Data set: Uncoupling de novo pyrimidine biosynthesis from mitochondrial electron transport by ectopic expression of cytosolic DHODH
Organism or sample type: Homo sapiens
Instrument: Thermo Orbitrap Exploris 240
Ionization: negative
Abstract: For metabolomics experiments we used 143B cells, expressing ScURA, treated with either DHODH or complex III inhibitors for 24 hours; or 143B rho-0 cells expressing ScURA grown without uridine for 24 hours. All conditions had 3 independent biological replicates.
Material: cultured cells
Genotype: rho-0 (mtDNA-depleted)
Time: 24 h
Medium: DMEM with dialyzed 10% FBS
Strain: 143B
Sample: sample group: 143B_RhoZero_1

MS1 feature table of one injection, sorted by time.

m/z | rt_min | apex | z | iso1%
82.030 | 9.49 | 1.3e5 | - | -
303.083 | 9.50 | 1.0e6 | - | -
401.060 | 9.50 | 6.2e5 | - | -
285.073 | 9.50 | 3.7e5 | - | -
61.005 | 9.50 | 1.9e5 | - | -
116.929 | 9.52 | 1.2e6 | - | -
216.928 | 9.52 | 5.0e5 | - | -
163.062 | 9.52 | 3.0e5 | - | -
157.123 | 9.52 | 2.1e5 | - | -
89.043 | 9.52 | 1.9e5 | - | -
157.087 | 9.52 | 1.6e5 | - | -
87.045 | 9.53 | 1.7e5 | - | -
401.052 | 9.53 | 1.1e5 | - | -
304.087 | 9.55 | 1.4e5 | - | -
184.986 | 9.56 | 8.3e5 | - | -
168.981 | 9.58 | 4.2e5 | - | -
235.987 | 9.58 | 3.8e5 | - | -
128.997 | 9.58 | 2.4e5 | - | -
116.929 | 9.60 | 1.1e6 | - | -
392.892 | 9.60 | 2.0e5 | - | -
88.040 | 9.60 | 1.6e5 | - | -
274.961 | 9.63 | 6.4e5 | - | -
197.895 | 9.63 | 3.2e5 | - | -
60.999 | 9.64 | 7.8e5 | - | -
90.934 | 9.64 | 1.1e5 | - | -
143.071 | 9.66 | 2.5e5 | - | -
667.064 | 9.66 | 2.3e5 | - | -
336.887 | 9.66 | 1.8e5 | - | -
199.000 | 9.66 | 1.7e5 | - | -
136.962 | 9.68 | 2.6e5 | - | -
238.910 | 9.68 | 2.4e5 | - | -
744.083 | 9.69 | 2.3e5 | - | -
281.249 | 9.71 | 2.9e5 | - | -
118.952 | 9.71 | 2.8e5 | - | -
198.918 | 9.71 | 2.5e5 | - | -
237.134 | 9.71 | 2.0e5 | - | -
60.987 | 9.72 | 6.7e5 | - | -
149.009 | 9.72 | 2.5e5 | - | -
185.118 | 9.72 | 2.2e5 | - | -
88.004 | 9.72 | 1.3e5 | - | -
61.000 | 9.75 | 5.9e5 | - | -
588.075 | 9.75 | 5.7e5 | - | -
103.999 | 9.75 | 1.8e5 | - | -
158.944 | 9.77 | 2.7e5 | - | -
174.947 | 9.77 | 2.7e5 | - | -
294.916 | 9.77 | 2.0e5 | - | -
226.863 | 9.78 | 5.1e5 | - | -
157.123 | 9.78 | 1.7e5 | - | -
261.073 | 9.80 | 5.0e5 | - | -
85.030 | 9.82 | 2.0e5 | - | -
88.988 | 9.83 | 4.9e5 | - | -
257.240 | 9.83 | 2.8e5 | - | -
102.056 | 9.83 | 1.6e5 | - | -
229.047 | 9.85 | 2.6e5 | - | -
260.892 | 9.85 | 2.1e5 | - | -
224.916 | 9.85 | 1.8e5 | - | -
88.040 | 9.85 | 1.6e5 | - | -
143.071 | 9.85 | 1.4e5 | - | -
247.057 | 9.86 | 6.5e5 | - | -
246.062 | 9.86 | 3.7e5 | - | -
87.045 | 9.86 | 1.9e5 | - | -
138.971 | 9.90 | 8.9e5 | - | -
156.946 | 9.90 | 1.4e5 | - | -
166.994 | 9.90 | 1.3e5 | - | -
194.937 | 9.93 | 5.1e5 | - | -
227.202 | 9.93 | 5.0e5 | - | -
216.909 | 9.96 | 8.3e5 | - | -
372.984 | 9.96 | 6.8e5 | - | -
118.942 | 9.96 | 3.2e5 | - | -
174.937 | 9.96 | 2.5e5 | - | -
238.901 | 9.96 | 1.9e5 | - | -
216.919 | 9.97 | 3.3e5 | - | -
85.030 | 9.97 | 3.3e5 | - | -
68.996 | 9.97 | 2.3e5 | - | -
98.956 | 9.97 | 2.1e5 | - | -
482.961 | 9.99 | 3.0e5 | - | -
272.924 | 9.99 | 2.5e5 | - | -
157.087 | 10.01 | 2.9e5 | - | -
94.981 | 10.04 | 9.0e5 | - | -
111.009 | 10.04 | 8.9e5 | - | -
129.019 | 10.04 | 5.7e5 | - | -
193.024 | 10.04 | 4.0e5 | - | -
184.961 | 10.04 | 1.7e5 | - | -
185.155 | 10.04 | 1.5e5 | - | -
131.071 | 10.04 | 1.4e5 | - | -
157.123 | 10.05 | 2.1e5 | - | -
505.988 | 10.05 | 1.8e5 | - | -
238.910 | 10.09 | 1.4e5 | - | -
61.001 | 10.12 | 6.1e5 | - | -
226.863 | 10.13 | 5.4e5 | - | -
61.000 | 10.15 | 6.0e5 | - | -
604.070 | 10.15 | 5.8e5 | - | -
269.249 | 10.15 | 1.5e5 | - | -
175.025 | 10.17 | 2.7e5 | - | -
118.952 | 10.17 | 2.3e5 | - | -
199.000 | 10.17 | 1.8e5 | - | -
338.988 | 10.18 | 4.0e5 | - | -
297.244 | 10.18 | 2.0e5 | - | -
128.997 | 10.20 | 2.5e5 | - | -
158.944 | 10.21 | 1.9e5 | - | -
195.906 | 10.23 | 3.0e5 | - | -
216.928 | 10.23 | 2.9e5 | - | -
185.118 | 10.23 | 2.8e5 | - | -
82.030 | 10.23 | 1.9e5 | - | -
61.000 | 10.24 | 7.6e5 | - | -
80.965 | 10.24 | 5.2e5 | - | -
60.987 | 10.24 | 4.4e5 | - | -
117.929 | 10.24 | 3.0e5 | - | -
128.035 | 10.26 | 1.8e5 | - | -
88.040 | 10.28 | 1.4e5 | - | -
480.042 | 10.29 | 3.8e5 | - | -
402.055 | 10.31 | 1.1e6 | - | -
609.164 | 10.31 | 3.4e5 | - | -
156.945 | 10.31 | 2.3e5 | - | -
286.068 | 10.32 | 1.0e6 | - | -
404.003 | 10.32 | 9.0e5 | - | -
326.061 | 10.32 | 8.7e5 | - | -
117.019 | 10.32 | 5.0e5 | - | -
402.045 | 10.32 | 4.5e5 | - | -
424.037 | 10.32 | 3.9e5 | - | -
502.024 | 10.32 | 2.0e5 | - | -
239.140 | 10.34 | 2.4e5 | - | -
422.087 | 10.35 | 4.7e5 | - | -
60.986 | 10.38 | 6.1e5 | - | -
173.009 | 10.40 | 3.7e5 | - | -
255.237 | 10.40 | 2.2e5 | - | -
100.986 | 10.42 | 2.3e5 | - | -
157.087 | 10.42 | 2.1e5 | - | -
89.043 | 10.42 | 1.8e5 | - | -
60.986 | 10.46 | 7.1e5 | - | -
166.054 | 10.49 | 6.2e5 | - | -
216.928 | 10.49 | 2.1e5 | - | -
156.946 | 10.51 | 2.7e5 | - | -
196.939 | 10.53 | 6.2e5 | - | -
128.035 | 10.53 | 2.3e5 | - | -
143.071 | 10.53 | 1.6e5 | - | -
185.118 | 10.54 | 2.3e5 | - | -
165.041 | 10.54 | 1.1e5 | - | -
60.986 | 10.56 | 5.8e5 | - | -
158.944 | 10.57 | 2.3e5 | - | -
103.999 | 10.57 | 1.3e5 | - | -
128.997 | 10.59 | 2.0e5 | - | -
166.994 | 10.59 | 1.9e5 | - | -
185.155 | 10.59 | 1.5e5 | - | -
61.000 | 10.61 | 5.6e5 | - | -
281.249 | 10.61 | 2.3e5 | - | -
241.217 | 10.61 | 2.1e5 | - | -
350.920 | 10.62 | 1.5e5 | - | -
112.986 | 10.64 | 7.0e5 | - | -
216.854 | 10.64 | 5.2e5 | - | -
543.965 | 10.64 | 3.8e5 | - | -
601.009 | 10.64 | 2.8e5 | - | -
196.895 | 10.65 | 5.5e5 | - | -
60.981 | 10.65 | 2.3e5 | - | -
237.134 | 10.65 | 1.9e5 | - | -
60.986 | 10.67 | 6.3e5 | - | -
184.961 | 10.67 | 2.3e5 | - | -
60.968 | 10.67 | 1.6e5 | - | -
194.946 | 10.67 | 1.2e5 | - | -
543.952 | 10.68 | 4.6e5 | - | -
60.982 | 10.68 | 3.0e5 | - | -
274.882 | 10.68 | 1.2e5 | - | -
283.259 | 10.70 | 1.9e5 | - | -
71.014 | 10.70 | 1.5e5 | - | -
118.952 | 10.72 | 1.5e5 | - | -
306.077 | 10.73 | 1.6e5 | - | -
82.030 | 10.75 | 1.4e5 | - | -
235.121 | 10.76 | 1.4e5 | - | -
131.071 | 10.78 | 1.5e5 | - | -
90.971 | 10.80 | 2.9e5 | - | -
196.939 | 10.81 | 6.7e5 | - | -
237.124 | 10.81 | 5.8e5 | - | -
102.056 | 10.81 | 1.2e5 | - | -
269.249 | 10.83 | 1.1e5 | - | -
195.906 | 10.84 | 2.9e5 | - | -
258.913 | 10.84 | 2.4e5 | - | -
192.911 | 10.84 | 1.1e5 | - | -
87.045 | 10.88 | 1.9e5 | - | -
178.903 | 10.88 | 1.5e5 | - | -
84.009 | 10.89 | 1.9e5 | - | -
257.240 | 10.91 | 2.7e5 | - | -
281.249 | 10.91 | 2.0e5 | - | -
158.944 | 10.92 | 1.8e5 | - | -
226.863 | 10.95 | 5.1e5 | - | -
316.897 | 10.95 | 2.7e5 | - | -
218.921 | 10.95 | 1.5e5 | - | -
237.134 | 10.97 | 2.4e5 | - | -
85.030 | 10.97 | 1.2e5 | - | -
162.982 | 10.97 | 1.1e5 | - | -
128.997 | 11.02 | 2.3e5 | - | -
212.912 | 11.02 | 1.1e5 | - | -
306.077 | 11.03 | 1.3e5 | - | -
87.045 | 11.10 | 1.8e5 | - | -
163.062 | 11.11 | 2.2e5 | - | -
115.004 | 11.11 | 1.1e5 | - | -
237.134 | 11.13 | 2.1e5 | - | -
156.943 | 11.13 | 2.1e5 | - | -
297.244 | 11.14 | 2.9e5 | - | -
85.030 | 11.14 | 2.7e5 | - | -
153.067 | 11.14 | 2.6e5 | - | -
